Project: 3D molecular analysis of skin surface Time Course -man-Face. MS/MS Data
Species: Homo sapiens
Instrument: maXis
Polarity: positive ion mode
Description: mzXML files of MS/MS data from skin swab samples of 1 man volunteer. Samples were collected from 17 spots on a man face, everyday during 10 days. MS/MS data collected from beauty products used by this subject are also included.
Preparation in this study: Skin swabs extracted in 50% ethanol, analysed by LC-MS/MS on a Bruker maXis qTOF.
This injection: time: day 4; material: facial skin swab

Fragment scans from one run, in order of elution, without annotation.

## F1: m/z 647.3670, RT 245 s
(107.053, 822)
(133.104, 887)
(143.118, 838)
(159.109, 855)
(337.190, 838)
(545.621, 967)
(556.319, 903)
(610.203, 822)
(635.274, 1000)
(644.871, 967)

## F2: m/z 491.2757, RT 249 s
(110.022, 343)
(173.077, 257)
(192.071, 280)
(213.107, 269)
(262.920, 251)
(293.176, 303)
(370.724, 332)
(457.166, 257)
(489.245, 257)
(491.279, 1000)

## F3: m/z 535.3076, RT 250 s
(96.091, 184)
(202.028, 208)
(245.140, 176)
(251.111, 212)
(383.077, 192)
(402.998, 188)
(422.028, 216)
(503.947, 172)
(514.677, 184)
(535.308, 1000)

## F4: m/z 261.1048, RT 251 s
(109.062, 882)
(135.123, 779)
(148.940, 763)
(173.030, 729)
(181.083, 729)
(215.066, 661)
(223.105, 746)
(242.128, 712)
(243.251, 1000)
(258.267, 746)

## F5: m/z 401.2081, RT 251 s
(227.126, 431)
(255.104, 421)
(261.115, 1000)
(277.102, 453)
(279.263, 421)
(282.088, 632)
(339.922, 431)
(367.195, 442)
(371.188, 442)
(390.124, 547)

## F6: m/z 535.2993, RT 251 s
(101.098, 125)
(155.077, 117)
(161.105, 121)
(186.094, 119)
(225.078, 106)
(251.089, 121)
(301.170, 112)
(430.517, 117)
(532.280, 121)
(535.307, 1000)

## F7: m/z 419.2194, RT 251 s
(112.086, 243)
(173.095, 266)
(227.127, 1000)
(231.121, 541)
(245.137, 428)
(383.197, 248)
(383.220, 626)
(401.214, 951)
(402.224, 685)
(417.223, 342)

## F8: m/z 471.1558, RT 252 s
(147.105, 675)
(179.117, 535)
(199.057, 593)
(215.063, 639)
(226.103, 675)
(337.245, 733)
(371.165, 628)
(465.171, 570)
(468.290, 907)
(469.250, 1000)

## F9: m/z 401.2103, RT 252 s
(157.077, 958)
(213.112, 297)
(300.062, 297)
(339.915, 310)
(365.679, 297)
(383.209, 283)
(385.226, 310)
(399.174, 324)
(399.248, 400)
(401.214, 1000)

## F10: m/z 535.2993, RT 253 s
(104.108, 274)
(156.084, 290)
(185.079, 500)
(204.058, 263)
(221.141, 258)
(283.155, 290)
(314.198, 274)
(397.157, 274)
(533.346, 268)
(535.304, 1000)

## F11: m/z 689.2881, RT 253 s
(119.050, 273)
(161.022, 273)
(517.692, 285)
(582.340, 297)
(623.374, 285)
(635.372, 279)
(639.111, 337)
(686.031, 326)
(686.594, 349)
(689.295, 1000)

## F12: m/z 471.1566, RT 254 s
(137.096, 611)
(261.112, 583)
(267.115, 611)
(299.159, 694)
(340.069, 625)
(383.123, 819)
(413.262, 583)
(453.225, 583)
(465.149, 653)
(468.283, 1000)

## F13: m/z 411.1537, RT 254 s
(101.022, 854)
(123.084, 916)
(124.917, 916)
(208.078, 875)
(273.174, 895)
(312.222, 937)
(356.181, 1000)
(373.277, 958)
(391.163, 1000)
(409.218, 916)

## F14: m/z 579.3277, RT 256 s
(206.033, 576)
(215.142, 500)
(221.139, 490)
(252.084, 406)
(258.149, 500)
(272.155, 425)
(317.158, 425)
(461.235, 443)
(511.269, 566)
(579.333, 1000)

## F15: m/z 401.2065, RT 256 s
(107.051, 367)
(189.112, 375)
(217.136, 725)
(223.097, 408)
(245.138, 675)
(271.171, 400)
(337.976, 408)
(360.211, 433)
(387.243, 1000)
(399.256, 400)

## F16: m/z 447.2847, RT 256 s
(99.040, 279)
(101.060, 268)
(127.070, 274)
(155.070, 568)
(344.665, 274)
(368.188, 274)
(428.262, 295)
(433.208, 884)
(434.207, 411)
(447.291, 1000)

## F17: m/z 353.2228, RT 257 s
(93.069, 877)
(159.071, 842)
(243.040, 807)
(252.008, 860)
(271.089, 842)
(271.164, 684)
(286.861, 877)
(321.151, 807)
(333.189, 702)
(350.707, 1000)

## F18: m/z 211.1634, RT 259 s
(99.044, 434)
(107.084, 320)
(134.100, 434)
(156.887, 312)
(163.113, 385)
(178.078, 369)
(181.081, 369)
(194.165, 377)
(209.151, 377)
(211.164, 1000)

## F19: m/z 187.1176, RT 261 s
(105.069, 305)
(111.084, 230)
(146.107, 260)
(148.021, 235)
(164.050, 240)
(175.031, 270)
(177.027, 245)
(185.080, 235)
(185.112, 410)
(187.120, 1000)

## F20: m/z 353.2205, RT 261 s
(110.085, 426)
(158.800, 461)
(187.118, 400)
(195.101, 426)
(209.125, 435)
(253.144, 435)
(264.096, 409)
(298.063, 400)
(351.178, 739)
(351.208, 1000)

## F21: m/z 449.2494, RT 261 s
(135.048, 658)
(137.101, 631)
(259.158, 671)
(277.212, 566)
(319.189, 658)
(337.926, 737)
(379.219, 579)
(412.168, 645)
(429.247, 1000)
(449.247, 645)

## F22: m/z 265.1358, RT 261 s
(126.851, 1000)
(149.101, 852)
(159.109, 778)
(189.090, 704)
(200.075, 593)
(215.075, 815)
(223.171, 537)
(247.038, 796)
(263.124, 648)
(263.169, 889)

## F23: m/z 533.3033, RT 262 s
(155.006, 680)
(194.071, 551)
(259.215, 769)
(329.126, 885)
(393.213, 603)
(405.159, 564)
(515.151, 692)
(529.585, 667)
(531.253, 1000)
(531.285, 654)

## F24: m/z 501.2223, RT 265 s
(184.931, 98)
(256.227, 69)
(260.103, 76)
(299.163, 66)
(337.905, 84)
(339.923, 76)
(407.212, 71)
(472.199, 74)
(499.243, 98)
(501.229, 1000)

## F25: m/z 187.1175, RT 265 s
(104.049, 870)
(107.086, 500)
(141.058, 957)
(141.089, 1000)
(148.969, 587)
(150.941, 848)
(169.029, 522)
(169.125, 717)
(185.109, 1000)

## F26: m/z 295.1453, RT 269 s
(132.102, 382)
(163.110, 390)
(179.104, 419)
(180.067, 375)
(241.104, 434)
(257.246, 588)
(262.103, 375)
(293.100, 375)
(293.142, 588)
(293.173, 1000)

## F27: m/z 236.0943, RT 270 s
(104.953, 680)
(128.138, 780)
(161.133, 1000)
(173.963, 100)
(177.093, 800)
(191.038, 460)
(196.950, 780)
(215.048, 940)

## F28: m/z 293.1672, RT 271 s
(123.040, 395)
(123.119, 412)
(151.076, 454)
(183.096, 664)
(235.128, 1000)
(236.029, 504)
(236.102, 513)
(251.004, 496)
(263.097, 429)
(273.262, 403)

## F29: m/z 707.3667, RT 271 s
(329.143, 667)
(433.243, 559)
(493.284, 527)
(621.855, 764)
(687.215, 774)
(703.015, 538)
(704.414, 613)
(704.879, 1000)
(705.001, 581)
(705.398, 602)

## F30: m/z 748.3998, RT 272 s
(115.041, 794)
(122.039, 658)
(179.155, 712)
(219.095, 658)
(645.330, 863)
(701.675, 794)
(709.070, 712)
(745.062, 1000)
(745.252, 781)
(746.611, 739)
